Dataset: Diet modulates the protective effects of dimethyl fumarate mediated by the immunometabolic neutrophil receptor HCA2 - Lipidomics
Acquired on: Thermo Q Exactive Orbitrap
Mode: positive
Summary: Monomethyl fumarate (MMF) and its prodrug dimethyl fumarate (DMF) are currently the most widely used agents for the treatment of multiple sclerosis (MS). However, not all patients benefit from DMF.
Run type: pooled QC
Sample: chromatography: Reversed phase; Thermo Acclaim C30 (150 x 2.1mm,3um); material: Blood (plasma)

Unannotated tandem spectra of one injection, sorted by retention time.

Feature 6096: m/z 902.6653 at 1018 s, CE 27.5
DOMINANT (above 20% of base peak) at m/z 91.9487, 834.6794.
INTERMEDIATE (5-20%) at m/z 91.9545, 93.9536, 184.0741, 320.2879, 350.6541, 634.7487.

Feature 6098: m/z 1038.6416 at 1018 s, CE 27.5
DOMINANT (above 20% of base peak) at m/z 91.9531, 834.6807.
INTERMEDIATE (5-20%) at m/z 91.9473, 163.8993, 167.8806, 184.0733.

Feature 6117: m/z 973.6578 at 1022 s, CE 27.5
DOMINANT (above 20% of base peak) at m/z 86.0968, 91.9512, 654.6221, 778.6075.
INTERMEDIATE (5-20%) at m/z 110.0763, 127.9168, 398.9267, 456.1466, 513.5294, 837.6780.

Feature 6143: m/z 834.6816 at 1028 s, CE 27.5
DOMINANT (above 20% of base peak) at m/z 834.6824.
INTERMEDIATE (5-20%) at m/z 91.9502, 184.0737.
MINOR (below 5%) at m/z 76.9902, 231.7894, 238.7399, 300.9687, 370.1145, 512.1006, 516.4818, 779.7613.

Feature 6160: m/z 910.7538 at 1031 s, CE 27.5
DOMINANT (above 20% of base peak) at m/z 91.9498, 91.9560, 92.0950, 95.0858, 135.8481, 256.7458, 325.9998, 542.7875.
INTERMEDIATE (5-20%) at m/z 67.0153.

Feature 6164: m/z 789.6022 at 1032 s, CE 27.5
DOMINANT (above 20% of base peak) at m/z 91.9511, 184.0741, 589.4225, 789.6017.
INTERMEDIATE (5-20%) at m/z 66.9282, 71.0857, 183.1758, 185.0772, 351.2292, 439.3778, 461.3624, 567.4426, 779.7053.
MINOR (below 5%) at m/z 469.7826.

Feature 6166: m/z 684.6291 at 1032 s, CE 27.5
DOMINANT (above 20% of base peak) at m/z 91.9511, 684.6297.
INTERMEDIATE (5-20%) at m/z 76.0692.
MINOR (below 5%) at m/z 65.0306.

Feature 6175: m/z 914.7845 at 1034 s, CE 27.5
DOMINANT (above 20% of base peak) at m/z 91.9503, 95.0857, 125.9416, 263.2386, 407.6942, 536.5895, 599.5046.

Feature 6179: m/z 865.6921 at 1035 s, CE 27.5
DOMINANT (above 20% of base peak) at m/z 91.9527, 196.8407, 413.6588, 430.2901, 865.6931.
INTERMEDIATE (5-20%) at m/z 178.9052.

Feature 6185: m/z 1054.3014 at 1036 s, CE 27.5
DOMINANT (above 20% of base peak) at m/z 91.9481, 91.9540, 176.9740, 239.0966, 299.0634, 359.0310, 514.5372.

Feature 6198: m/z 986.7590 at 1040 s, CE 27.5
DOMINANT (above 20% of base peak) at m/z 282.2801.
INTERMEDIATE (5-20%) at m/z 247.0196, 504.0445, 872.8113, 939.3469.
MINOR (below 5%) at m/z 84.0329, 286.9656.

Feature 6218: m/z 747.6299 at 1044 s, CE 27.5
DOMINANT (above 20% of base peak) at m/z 62.0392, 86.0736, 91.9494, 202.1263, 233.1180, 282.2832, 305.0569, 367.3485, 382.0610, 433.7553.

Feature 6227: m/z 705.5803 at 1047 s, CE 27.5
DOMINANT (above 20% of base peak) at m/z 91.9510, 705.5811.
INTERMEDIATE (5-20%) at m/z 53.9145, 105.0013, 134.8786, 644.0390.

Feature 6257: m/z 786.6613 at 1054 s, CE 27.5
DOMINANT (above 20% of base peak) at m/z 184.0740.
INTERMEDIATE (5-20%) at m/z 81.0702, 91.9527, 395.3531, 489.3973.
MINOR (below 5%) at m/z 95.0859, 109.1014, 339.2917.

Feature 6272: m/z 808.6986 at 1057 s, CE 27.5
DOMINANT (above 20% of base peak) at m/z 91.9511, 184.0738, 264.2691.
INTERMEDIATE (5-20%) at m/z 91.9559, 95.0858, 130.0032, 146.9818, 250.2534, 252.2706, 470.0762, 652.0511.

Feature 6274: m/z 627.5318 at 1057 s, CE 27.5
DOMINANT (above 20% of base peak) at m/z 57.0704, 74.9277, 85.1017, 91.9501, 129.1451, 311.3079, 394.7444, 400.0415.

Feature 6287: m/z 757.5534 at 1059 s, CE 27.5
DOMINANT (above 20% of base peak) at m/z 489.3915, 689.5714.
INTERMEDIATE (5-20%) at m/z 90.9769, 91.9528, 95.0861, 183.1751, 439.3787, 461.3594, 467.4109.
MINOR (below 5%) at m/z 184.0742.

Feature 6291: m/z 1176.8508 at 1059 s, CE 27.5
DOMINANT (above 20% of base peak) at m/z 184.0738.
INTERMEDIATE (5-20%) at m/z 86.0967, 91.9481, 91.9532, 134.1021, 150.8858, 153.8910, 218.8995, 387.2837, 683.7111, 1153.6998.

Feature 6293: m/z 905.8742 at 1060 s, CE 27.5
DOMINANT (above 20% of base peak) at m/z 91.9514, 184.0740, 282.2807, 563.5530.
INTERMEDIATE (5-20%) at m/z 185.0776, 373.8138, 463.3289, 505.7923, 568.3521, 831.3184.

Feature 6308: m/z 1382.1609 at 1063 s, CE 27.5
DOMINANT (above 20% of base peak) at m/z 689.5715, 715.5867.
INTERMEDIATE (5-20%) at m/z 411.3477, 433.3303, 439.3806, 461.3615, 467.4100, 489.3921, 493.4264, 515.4086, 543.4414.
MINOR (below 5%) at m/z 521.4564.

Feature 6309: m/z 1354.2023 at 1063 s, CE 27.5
DOMINANT (above 20% of base peak) at m/z 183.1761, 439.3813, 440.3825, 467.4106, 468.4148, 469.4181, 496.4464, 1223.2914.
INTERMEDIATE (5-20%) at m/z 109.1022, 282.3285, 441.3908, 446.5058, 564.3694, 786.0629.

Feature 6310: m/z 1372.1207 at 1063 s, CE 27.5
DOMINANT (above 20% of base peak) at m/z 318.8052, 355.6709, 538.1751, 763.9147, 1032.7438, 1126.6802.

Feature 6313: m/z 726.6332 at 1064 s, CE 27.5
DOMINANT (above 20% of base peak) at m/z 60.0561, 60.0813, 91.9502.
INTERMEDIATE (5-20%) at m/z 53.9120, 462.4149, 463.1121, 492.9169, 513.0371.

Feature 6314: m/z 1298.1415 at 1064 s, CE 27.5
DOMINANT (above 20% of base peak) at m/z 91.9491, 91.9556, 631.5624, 689.5736, 715.5771.
INTERMEDIATE (5-20%) at m/z 103.0488, 121.8678, 467.4084, 489.3951, 496.4191.

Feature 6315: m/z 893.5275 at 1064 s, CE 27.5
DOMINANT (above 20% of base peak) at m/z 90.9770, 91.9527, 158.9652, 319.2266, 575.5063, 597.4879, 613.4851, 637.4802.
INTERMEDIATE (5-20%) at m/z 92.0648, 186.2152, 578.7076, 709.2653, 875.6288.

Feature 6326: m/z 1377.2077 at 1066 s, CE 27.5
DOMINANT (above 20% of base peak) at m/z 95.0851, 183.1749, 303.8616, 323.2598, 411.3481, 439.3797, 467.4117, 493.4244, 521.4537, 659.8156, 985.4315, 1137.0059.

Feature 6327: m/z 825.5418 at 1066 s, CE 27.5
DOMINANT (above 20% of base peak) at m/z 91.9488, 91.9550, 333.3469, 387.0688, 622.4450.

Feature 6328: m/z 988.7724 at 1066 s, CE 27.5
DOMINANT (above 20% of base peak) at m/z 91.9525, 282.2810, 308.2944.
INTERMEDIATE (5-20%) at m/z 88.9830, 926.8319.

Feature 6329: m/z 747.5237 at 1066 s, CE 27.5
DOMINANT (above 20% of base peak) at m/z 80.9481, 91.9492, 91.9551.
INTERMEDIATE (5-20%) at m/z 78.0349, 272.9177, 374.1094, 534.5201, 577.5947, 689.5788.

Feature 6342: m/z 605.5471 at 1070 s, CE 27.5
DOMINANT (above 20% of base peak) at m/z 605.5483.
INTERMEDIATE (5-20%) at m/z 91.9528.
MINOR (below 5%) at m/z 90.9201, 174.0833.

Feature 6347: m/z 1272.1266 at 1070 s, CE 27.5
DOMINANT (above 20% of base peak) at m/z 91.9518, 605.5493, 689.5718.
INTERMEDIATE (5-20%) at m/z 252.7225, 335.0228, 519.4440, 565.0364.

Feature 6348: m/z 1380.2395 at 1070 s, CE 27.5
DOMINANT (above 20% of base peak) at m/z 261.2135, 461.3589, 496.9130, 660.6254, 661.6277, 721.3121, 741.5954, 742.6015, 810.9017, 969.9582, 1092.8733.

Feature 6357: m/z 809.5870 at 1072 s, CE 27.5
DOMINANT (above 20% of base peak) at m/z 75.9966, 91.9508, 180.2148, 184.0740, 240.1567, 350.9043, 350.9469, 656.6559, 741.5952.

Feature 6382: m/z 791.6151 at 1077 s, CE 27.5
DOMINANT (above 20% of base peak) at m/z 91.9478, 91.9540, 184.0732, 353.2457, 439.3765, 569.4551, 591.4391, 791.6224.
INTERMEDIATE (5-20%) at m/z 71.0859, 72.9455, 141.9972, 236.9316, 518.3785.

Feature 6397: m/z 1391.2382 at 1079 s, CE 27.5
DOMINANT (above 20% of base peak) at m/z 672.6284, 741.6014.
INTERMEDIATE (5-20%) at m/z 541.4218.
MINOR (below 5%) at m/z 439.3795, 519.4413.

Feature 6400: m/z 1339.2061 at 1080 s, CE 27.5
DOMINANT (above 20% of base peak) at m/z 672.6287.
INTERMEDIATE (5-20%) at m/z 672.5199, 689.5699, 1119.1281.

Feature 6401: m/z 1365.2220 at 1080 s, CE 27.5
DOMINANT (above 20% of base peak) at m/z 672.6277, 715.5803.
INTERMEDIATE (5-20%) at m/z 201.9466, 228.1897, 451.8004.

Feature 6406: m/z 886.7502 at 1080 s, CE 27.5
DOMINANT (above 20% of base peak) at m/z 91.9486, 94.0809, 184.0738, 307.2991, 331.3480.

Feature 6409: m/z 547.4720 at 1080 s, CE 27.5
DOMINANT (above 20% of base peak) at m/z 83.0647, 91.9490, 91.9540, 122.1548, 344.7589, 378.2148.

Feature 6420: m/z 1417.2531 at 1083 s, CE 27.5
DOMINANT (above 20% of base peak) at m/z 672.6278, 767.6194.
INTERMEDIATE (5-20%) at m/z 118.0081, 254.9888, 267.9344, 719.7662, 738.9203, 767.7419, 907.1838.

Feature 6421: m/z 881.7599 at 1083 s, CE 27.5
DOMINANT (above 20% of base peak) at m/z 184.0739.
INTERMEDIATE (5-20%) at m/z 86.0966, 91.9507, 185.0772, 599.5026.
MINOR (below 5%) at m/z 95.0859.

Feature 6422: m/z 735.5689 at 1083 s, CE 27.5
DOMINANT (above 20% of base peak) at m/z 91.9500, 236.2061, 265.0126, 349.2155, 367.2258, 735.5657.
INTERMEDIATE (5-20%) at m/z 117.8512.

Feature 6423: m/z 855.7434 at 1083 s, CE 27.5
DOMINANT (above 20% of base peak) at m/z 67.0546, 81.0702, 91.9529, 95.0859, 107.9943, 147.0345, 156.8003, 183.1801, 184.0741, 200.9466, 599.5042.

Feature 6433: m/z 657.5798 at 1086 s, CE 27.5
DOMINANT (above 20% of base peak) at m/z 657.5812.
INTERMEDIATE (5-20%) at m/z 91.9518.
MINOR (below 5%) at m/z 73.0641.

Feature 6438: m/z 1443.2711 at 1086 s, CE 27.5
DOMINANT (above 20% of base peak) at m/z 222.1091, 672.6243, 793.6349.
INTERMEDIATE (5-20%) at m/z 124.0133, 515.7354.

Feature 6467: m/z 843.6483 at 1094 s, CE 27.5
DOMINANT (above 20% of base peak) at m/z 184.0740.
INTERMEDIATE (5-20%) at m/z 91.9518, 843.6407.

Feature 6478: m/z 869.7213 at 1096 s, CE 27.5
DOMINANT (above 20% of base peak) at m/z 79.0807, 91.9483, 91.9543, 95.0858, 96.9037, 101.9681, 187.8696, 281.8649, 337.2736, 364.8825, 565.4231, 597.4886, 613.4783, 645.4822.

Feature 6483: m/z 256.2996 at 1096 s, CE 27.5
DOMINANT (above 20% of base peak) at m/z 256.3007.
MINOR (below 5%) at m/z 60.0811.

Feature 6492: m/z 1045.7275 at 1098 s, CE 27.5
DOMINANT (above 20% of base peak) at m/z 83.9402, 91.9509, 298.2239, 304.1586, 430.1349, 717.4846, 1002.8873, 1045.7185.
INTERMEDIATE (5-20%) at m/z 109.8816.

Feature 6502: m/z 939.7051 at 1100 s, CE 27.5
DOMINANT (above 20% of base peak) at m/z 91.9526, 317.2100, 939.7125.
INTERMEDIATE (5-20%) at m/z 379.6715, 456.0130, 469.9456, 635.4642, 645.4893.

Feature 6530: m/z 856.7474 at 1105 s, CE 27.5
DOMINANT (above 20% of base peak) at m/z 184.0740.
INTERMEDIATE (5-20%) at m/z 91.9497, 261.2220.
MINOR (below 5%) at m/z 91.9558, 95.0860.

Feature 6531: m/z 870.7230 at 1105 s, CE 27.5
DOMINANT (above 20% of base peak) at m/z 91.9540, 112.9349, 133.1013, 184.0740, 255.7280, 289.1760, 566.4243, 614.4821, 670.4798, 780.1388.

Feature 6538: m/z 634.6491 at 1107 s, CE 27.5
DOMINANT (above 20% of base peak) at m/z 91.9529, 173.0919, 634.6447.
INTERMEDIATE (5-20%) at m/z 50.9348.

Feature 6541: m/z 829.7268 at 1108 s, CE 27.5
DOMINANT (above 20% of base peak) at m/z 81.0704, 91.9533, 184.0738, 261.2213, 310.1594, 551.5062.
INTERMEDIATE (5-20%) at m/z 526.0183.

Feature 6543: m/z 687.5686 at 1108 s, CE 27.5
DOMINANT (above 20% of base peak) at m/z 319.2252.
INTERMEDIATE (5-20%) at m/z 50.0781, 52.9873, 65.0237, 91.9485, 91.9545, 93.9902, 182.0706, 303.2300, 375.4456, 609.8809, 662.6546.

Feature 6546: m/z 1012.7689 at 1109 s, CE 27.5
DOMINANT (above 20% of base peak) at m/z 91.9479, 91.9543, 113.1130, 120.9668, 155.0272, 190.8160, 328.6794, 402.2390, 656.7872, 731.4918, 944.9444.

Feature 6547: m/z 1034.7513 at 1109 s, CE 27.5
DOMINANT (above 20% of base peak) at m/z 91.9489, 1034.7581.
INTERMEDIATE (5-20%) at m/z 78.0344, 91.9551, 196.8385, 198.8711, 438.7308, 517.8782, 814.1023.

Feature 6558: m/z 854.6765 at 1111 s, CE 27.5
DOMINANT (above 20% of base peak) at m/z 60.0561, 91.9491, 94.0094, 95.0858, 103.9275, 184.0742, 296.7409, 324.1759.

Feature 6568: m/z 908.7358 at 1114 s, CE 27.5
DOMINANT (above 20% of base peak) at m/z 67.0545, 83.0856, 91.9483, 91.9543, 95.0858, 165.1947, 184.0745, 204.0846, 268.2983, 313.9345, 339.2920, 375.1896, 625.5259, 660.9676.

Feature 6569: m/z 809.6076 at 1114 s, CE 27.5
DOMINANT (above 20% of base peak) at m/z 91.9519, 184.0735, 310.2216, 658.9437, 750.5467, 778.9010.
INTERMEDIATE (5-20%) at m/z 67.0561, 117.8434, 145.9242, 271.7041, 359.9721, 449.1869.
